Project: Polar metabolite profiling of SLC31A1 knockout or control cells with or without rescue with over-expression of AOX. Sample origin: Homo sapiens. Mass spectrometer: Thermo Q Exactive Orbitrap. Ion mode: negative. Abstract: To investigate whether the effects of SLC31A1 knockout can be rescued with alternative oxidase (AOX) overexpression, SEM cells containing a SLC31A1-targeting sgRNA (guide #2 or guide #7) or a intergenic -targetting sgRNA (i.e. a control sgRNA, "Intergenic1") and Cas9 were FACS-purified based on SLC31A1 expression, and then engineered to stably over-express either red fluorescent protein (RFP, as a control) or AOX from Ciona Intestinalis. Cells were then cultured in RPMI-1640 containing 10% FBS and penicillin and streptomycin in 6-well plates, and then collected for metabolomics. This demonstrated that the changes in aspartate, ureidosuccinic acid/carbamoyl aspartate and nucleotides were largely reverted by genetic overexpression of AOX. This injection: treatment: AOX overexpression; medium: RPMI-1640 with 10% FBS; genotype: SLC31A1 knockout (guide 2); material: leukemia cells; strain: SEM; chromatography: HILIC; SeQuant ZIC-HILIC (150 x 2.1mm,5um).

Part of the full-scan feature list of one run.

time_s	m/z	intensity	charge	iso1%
459	395.064	1.4e5	-	-
459	465.070	1.3e5	-	-
459	361.058	1.1e5	-	-
460	191.056	4.4e5	-	-
460	223.046	2.8e5	-	-
460	249.042	2.2e5	-	-
460	229.959	2.1e5	-	-
460	295.068	2.0e5	-	-
460	362.079	1.2e5	-	-
460	476.073	1.0e5	-	-
460	421.080	9.5e4	-	-
460	156.001	8.0e4	-	-
461	262.018	3.3e5	-	-
461	111.020	1.7e5	-	-
461	173.046	1.3e5	-	-
461	336.075	8.1e4	-	-
462	389.073	5.6e5	-	-
462	287.053	3.3e5	1	7
462	266.999	1.3e5	-	-
463	353.009	1.2e6	1	12
463	291.053	8.6e5	-	-
463	276.041	5.5e5	-	-
463	327.048	5.3e5	-	-
463	160.992	5.0e5	-	-
463	362.055	4.0e5	-	-
463	349.015	3.2e5	1	9
463	91.022	3.0e5	-	-
463	263.041	2.6e5	-	-
463	364.041	2.6e5	-	-
463	425.094	2.3e5	-	-
463	335.022	2.2e5	-	-
463	263.058	2.2e5	-	-
463	283.068	1.7e5	-	-
463	290.057	1.6e5	-	-
463	305.024	1.6e5	-	-
463	328.014	1.4e5	-	-
463	319.078	1.3e5	-	-
463	204.052	1.1e5	-	-
463	338.051	1.0e5	-	-
463	397.063	9.4e4	-	-
